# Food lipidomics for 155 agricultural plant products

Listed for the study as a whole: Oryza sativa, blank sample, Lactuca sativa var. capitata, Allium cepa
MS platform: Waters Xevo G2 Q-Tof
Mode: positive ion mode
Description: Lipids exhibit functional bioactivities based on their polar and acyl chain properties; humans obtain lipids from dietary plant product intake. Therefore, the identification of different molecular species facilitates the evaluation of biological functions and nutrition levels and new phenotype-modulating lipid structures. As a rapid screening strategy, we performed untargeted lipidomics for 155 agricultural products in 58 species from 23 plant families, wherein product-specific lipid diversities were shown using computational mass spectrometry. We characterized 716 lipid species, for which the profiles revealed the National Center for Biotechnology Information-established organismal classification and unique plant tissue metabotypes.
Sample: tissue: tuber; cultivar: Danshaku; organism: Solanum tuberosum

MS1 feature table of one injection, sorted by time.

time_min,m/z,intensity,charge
6.16,170.122,5.8e2,-
6.16,853.623,5.3e2,-
6.16,861.750,5.2e2,-
6.16,782.574,4.7e2,-
6.16,780.572,4.0e2,-
6.16,872.564,3.8e2,-
6.16,156.114,3.7e2,-
6.16,688.488,2.6e2,-
6.16,798.675,2.2e2,-
6.17,798.693,3.6e2,-
6.17,756.548,3.5e2,-
6.17,926.767,3.4e2,-
6.17,718.547,2.5e2,-
6.17,392.277,2.5e2,-
6.17,711.683,2.3e2,-
6.17,949.792,2.2e2,-
6.18,902.746,7.5e2,1
6.18,884.734,4.5e2,-
6.18,183.148,4.4e2,-
6.18,892.714,3.3e2,-
6.18,876.718,3.1e2,-
6.19,797.660,5.7e2,-
6.19,821.672,4.8e2,-
6.19,139.121,3.8e2,-
6.19,710.647,2.5e2,-
6.20,872.699,3.8e2,-
6.21,906.739,6.6e2,-
6.21,780.558,4.3e2,-
6.22,690.518,5.4e2,-
6.22,904.776,5.1e2,-
6.23,712.489,6.4e2,-
6.23,847.711,4.2e2,-
6.23,338.342,3.7e2,-
6.24,199.170,3.0e2,-
6.24,814.619,2.4e2,-
6.24,874.766,5.4e2,-
6.24,151.125,5.3e2,-
6.24,782.579,5.2e2,-
6.24,839.659,4.7e2,-
6.24,1079.761,3.4e2,-
6.24,207.156,2.6e2,-
6.24,759.597,2.4e2,-
6.25,155.119,3.2e2,-
6.25,872.588,2.8e2,-
6.25,1076.835,2.3e2,-
6.25,843.686,7.6e2,1
6.25,1054.762,5.9e2,-
6.25,690.502,5.8e2,-
6.25,125.109,2.7e2,-
6.26,401.290,5.6e2,-
6.26,1460.975,3.6e2,-
6.26,784.571,3.4e2,-
6.26,392.296,4.8e2,-
6.26,129.103,2.5e2,-
6.27,688.485,4.8e2,-
6.27,847.734,4.6e2,-
6.27,190.958,6.4e2,-
6.27,872.689,5.9e2,-
6.27,1075.813,5.1e2,-
6.27,759.567,4.2e2,-
6.27,147.930,6.9e2,-
6.27,872.737,5.3e2,-
6.27,1050.794,4.1e2,-
6.27,697.481,3.6e2,-
6.28,835.716,6.5e2,-
6.28,783.574,5.7e2,-
6.28,690.535,3.7e2,-
6.28,757.552,2.4e2,-
6.28,695.463,2.3e2,-
6.29,786.607,4.5e2,1
6.29,169.132,6.9e2,-
6.29,839.649,3.9e2,-
6.30,872.702,5.9e2,-
6.30,1075.825,3.3e2,-
6.30,517.291,2.8e2,-
6.30,151.094,2.7e2,-
6.30,1030.789,2.5e2,-
6.30,715.511,6.2e2,-
6.30,128.108,3.7e2,-
6.30,891.734,2.4e2,-
6.31,167.035,3.8e2,-
6.31,129.102,2.3e2,-
6.31,149.931,8.2e2,-
6.31,834.730,6.0e2,-
6.31,923.754,2.8e2,-
6.31,903.767,2.7e2,-
6.31,856.678,7.3e2,-
6.31,844.667,3.5e2,-
6.31,902.765,2.9e2,-
6.32,429.327,8.1e2,-
6.32,419.310,4.2e2,-
6.32,880.656,3.8e2,-
6.32,712.503,3.3e2,-
6.32,1461.971,2.7e2,-
6.32,158.156,2.2e2,-
6.33,873.750,5.3e2,-
6.33,575.509,3.9e2,-
6.33,882.717,3.3e2,-
6.34,914.738,3.9e2,-
6.34,688.479,3.1e2,-
6.34,782.592,3.0e2,-
6.34,302.217,2.8e2,-
6.35,587.512,4.7e2,-
6.35,865.694,4.7e2,1
6.35,695.476,3.6e2,-
6.35,207.158,2.4e2,-
6.35,217.105,2.2e2,-
6.36,886.752,8.2e2,-
6.36,908.737,5.4e2,-
6.36,931.754,3.9e2,-
6.36,430.327,3.0e2,-
6.36,759.564,2.5e2,-
6.36,607.569,2.5e2,-
6.36,1075.841,6.1e2,-
6.36,188.956,5.5e2,-
6.37,847.714,5.6e2,-
6.38,901.778,7.6e2,1
6.38,758.568,6.3e2,-
6.38,171.133,5.2e2,-
6.38,183.156,4.0e2,-
6.38,888.776,2.6e2,-
6.39,861.733,4.4e2,-
6.39,865.673,3.7e2,-
6.39,427.384,3.6e2,1
6.39,183.144,2.4e2,-
6.39,171.147,4.8e2,-
6.39,149.927,4.0e2,-
6.39,884.719,2.5e2,-
6.40,147.930,7.1e2,-
6.40,155.117,6.8e2,-
6.40,833.242,4.8e2,-
6.40,338.337,3.6e2,-
6.40,851.686,3.1e2,-
6.40,835.241,2.7e2,-
6.40,782.549,7.5e2,-
6.40,1074.827,6.1e2,-
6.40,912.766,3.4e2,-
6.40,695.458,3.4e2,-
6.40,209.085,2.7e2,-
6.41,190.959,6.5e2,-
6.41,139.126,4.3e2,-
6.41,301.212,4.1e2,-
6.41,125.108,3.7e2,-
6.41,429.332,2.6e2,-
6.42,834.223,4.6e2,-
6.42,846.716,5.6e2,-
6.42,171.150,5.2e2,-
6.42,207.159,4.5e2,-
6.42,712.473,3.6e2,-
6.42,129.101,5.4e2,-
6.42,1030.777,3.4e2,-
6.42,887.771,2.5e2,-
6.43,1025.798,5.9e2,1
6.43,852.680,2.6e2,-
6.43,691.511,2.5e2,-
6.43,695.671,6.9e2,-
6.43,188.956,5.4e2,-
6.43,694.666,5.2e2,-
6.43,928.801,2.4e2,-
6.44,694.678,5.1e2,-
6.44,713.490,2.3e2,-
6.44,149.025,7.3e2,-
6.44,782.568,3.9e2,-
6.45,427.380,6.1e2,-
6.45,886.729,5.4e2,-
6.45,753.352,4.0e2,-
6.45,158.159,2.4e2,-
6.45,758.582,8.3e2,-
6.45,207.164,4.4e2,-
6.45,647.432,4.0e2,-
6.45,884.700,3.5e2,1
6.45,219.180,2.8e2,-
6.45,1050.784,2.7e2,-
6.46,780.558,3.5e2,-
6.46,871.731,2.5e2,-
6.46,755.369,6.3e2,-
6.46,450.345,3.4e2,-
6.46,794.374,2.7e2,-
6.46,927.788,2.5e2,-
6.46,647.458,5.2e2,-
6.46,450.357,2.8e2,-
6.46,648.436,2.7e2,-
6.46,114.096,2.5e2,-
6.47,199.172,6.5e2,-
6.47,901.752,3.6e2,-
6.47,338.348,2.9e2,-
6.47,872.705,3.7e2,-
6.47,873.534,2.7e2,-
6.47,716.518,2.7e2,-
6.48,1025.810,3.9e2,-
6.48,392.289,3.9e2,-
6.48,338.341,3.3e2,-
6.48,886.777,3.8e2,-
6.48,167.033,3.7e2,-
6.49,279.163,5.7e2,-
6.49,887.753,3.7e2,-
6.49,1050.831,3.6e2,-
6.49,301.218,2.9e2,-
6.49,697.487,2.7e2,-
6.49,155.120,2.5e2,-
6.49,125.109,2.9e2,-
6.49,1464.025,2.7e2,-
6.49,167.037,3.8e2,-
6.49,1467.960,2.5e2,-
6.50,712.491,2.9e2,-
6.50,199.169,2.4e2,-
6.50,861.728,2.3e2,-
6.50,842.658,2.4e2,-
6.51,886.761,5.8e2,-
6.51,128.108,5.5e2,-
6.51,139.120,4.1e2,-
6.51,885.721,3.1e2,-
6.51,1445.946,2.8e2,-
6.51,690.512,4.7e2,-
6.51,901.741,3.1e2,-
6.51,396.375,2.4e2,-
6.52,773.283,5.5e2,-
6.52,395.373,4.2e2,-
6.52,149.025,6.4e2,-
6.52,139.127,4.9e2,-
6.52,864.667,7.5e2,1
6.52,392.283,6.7e2,-
6.52,857.687,6.5e2,-
6.52,279.159,4.4e2,-
6.53,856.684,6.3e2,-
6.53,864.696,5.7e2,-
6.53,759.561,5.5e2,-
6.53,749.619,4.5e2,-
6.53,427.382,3.6e2,-
6.53,786.605,3.5e2,-
6.53,774.274,7.0e2,1
6.53,901.771,6.6e2,-
6.53,758.574,5.7e2,-
6.53,301.222,3.6e2,-
6.53,915.764,2.6e2,-
6.53,879.644,2.4e2,-
6.54,1464.964,4.3e2,-
6.54,142.124,3.3e2,-
6.54,871.674,3.3e2,-
6.54,1446.967,3.2e2,-
6.54,780.565,2.8e2,-
6.54,652.671,2.5e2,-
6.54,1462.984,7.9e2,-
6.54,928.774,5.9e2,-
6.55,129.098,4.8e2,-
6.55,714.516,4.7e2,-
6.55,715.500,2.3e2,-
6.55,151.126,6.1e2,-
6.55,171.149,5.9e2,-
6.55,857.670,5.7e2,-
6.55,371.316,4.8e2,-
6.56,139.091,2.5e2,-
6.56,756.565,4.0e2,-
6.56,427.386,3.0e2,-
6.56,129.104,2.7e2,-
6.56,395.378,2.2e2,-
6.56,714.497,5.0e2,-
6.56,183.151,4.5e2,-
6.56,782.563,3.4e2,-
6.56,301.211,3.0e2,-
6.56,139.122,2.3e2,-
6.57,198.161,6.2e2,-
6.57,750.620,3.4e2,-
6.57,187.127,2.4e2,-
6.57,199.177,2.4e2,-
6.57,697.471,2.6e2,-
6.58,1463.005,5.4e2,1
6.58,195.129,3.5e2,-
6.58,155.116,2.8e2,-
6.58,872.721,6.9e2,-
6.58,167.031,4.6e2,-
6.58,658.612,4.5e2,1
6.58,338.346,3.4e2,-
6.59,391.296,4.7e2,-
6.59,885.757,4.4e2,-
6.59,699.594,2.9e2,1
6.59,171.144,6.1e2,-
6.59,156.137,3.8e2,-
6.59,867.703,4.9e2,-
6.59,137.107,2.9e2,-
6.60,170.132,8.0e2,-
6.60,128.107,4.0e2,-
6.60,780.552,4.7e2,-
6.60,881.675,3.1e2,-
6.61,903.770,6.6e2,-
6.61,167.034,3.1e2,-
6.61,874.767,2.4e2,-
6.61,155.122,2.2e2,-
6.61,758.566,6.2e2,-
6.61,207.150,3.7e2,-
6.61,279.158,3.2e2,-
6.61,756.551,3.0e2,-
6.62,902.793,5.1e2,1
6.62,696.682,3.2e2,-
6.62,875.759,3.0e2,-
6.62,427.366,2.4e2,-
6.62,931.784,2.7e2,-
6.62,875.745,2.6e2,-
6.62,1078.865,2.6e2,-
6.62,1462.965,6.3e2,-
6.62,904.774,2.8e2,-
6.63,881.657,6.1e2,1
6.63,691.513,3.5e2,-
6.63,715.522,2.5e2,-
6.63,868.684,2.3e2,-
6.63,871.688,5.0e2,-
6.63,398.400,2.7e2,-
6.63,279.149,2.5e2,-
6.64,902.771,8.2e2,1
6.64,429.322,4.5e2,-
6.64,759.573,3.4e2,-
6.65,863.728,5.3e2,-
6.65,886.697,2.9e2,-
6.65,1078.821,2.6e2,-
6.65,932.794,2.2e2,-
6.65,427.381,4.2e2,-
6.65,874.729,4.0e2,-
6.65,279.164,2.6e2,-
6.66,884.707,8.4e2,-
6.66,902.781,6.8e2,1
6.66,128.110,5.6e2,-
6.66,782.562,3.2e2,-
6.66,301.219,4.4e2,-
6.66,398.386,3.5e2,-
6.67,888.766,6.3e2,-
6.67,715.510,4.4e2,-
6.67,690.529,3.0e2,-
6.67,1059.815,2.8e2,-
6.67,129.105,2.7e2,-
6.67,783.559,4.6e2,-
6.67,183.151,2.9e2,-
6.68,183.146,4.4e2,-
6.68,129.103,3.4e2,-
6.68,1463.998,2.9e2,1
6.68,881.642,2.7e2,-
6.68,137.108,2.5e2,-
6.68,198.157,6.2e2,-
6.68,888.788,5.0e2,-
6.68,125.110,2.9e2,-
6.69,338.345,5.6e2,-
6.69,786.604,5.3e2,-
6.69,688.491,3.0e2,-
6.69,167.037,3.0e2,-
6.69,870.710,6.3e2,-
6.69,155.115,4.6e2,-
6.69,151.122,3.2e2,-
6.69,695.484,2.4e2,-
6.69,125.106,3.4e2,-
6.70,149.024,8.2e2,-
6.70,167.033,3.7e2,-
6.70,888.759,3.4e2,-
6.70,867.704,2.7e2,-
6.71,139.125,4.6e2,-
6.71,183.151,4.2e2,-
6.71,886.733,3.3e2,-
6.71,170.134,7.4e2,-
6.71,199.172,3.1e2,-
6.72,1465.051,6.5e2,-
6.72,279.157,3.0e2,-
6.72,392.296,2.6e2,-
6.73,1464.963,6.3e2,1
6.73,171.152,4.7e2,-
6.73,128.108,6.0e2,-
6.73,188.958,8.0e2,-
6.73,758.566,6.4e2,-
6.73,170.123,6.2e2,-
6.73,1447.959,4.0e2,-
6.73,870.673,3.3e2,-
6.73,338.336,3.1e2,-
6.74,165.139,2.2e2,-
6.74,782.579,3.6e2,-
6.75,690.504,6.6e2,-
6.75,688.494,4.4e2,-
6.75,167.038,3.3e2,-
6.75,169.137,6.0e2,-
6.75,910.728,4.0e2,-
6.75,151.127,2.6e2,-
6.75,872.725,2.4e2,-
6.75,235.172,2.4e2,-
6.76,279.161,3.1e2,-
6.76,1448.968,2.8e2,-
6.76,885.685,6.7e2,-
6.76,712.500,2.5e2,-
6.76,338.340,2.3e2,-
6.76,237.110,3.4e2,-
6.76,856.671,3.0e2,-
6.78,714.510,6.1e2,1
6.78,871.710,4.6e2,-
6.78,782.585,2.2e2,-
6.78,129.105,4.4e2,-
6.79,893.706,4.8e2,-
6.79,167.037,4.2e2,-
6.79,338.353,3.1e2,-
6.79,251.187,2.5e2,-
6.79,957.767,2.2e2,-
6.79,301.219,5.0e2,-
6.79,914.781,3.2e2,-
6.79,884.730,3.0e2,-
6.79,900.745,2.9e2,-
6.79,1052.849,2.5e2,-
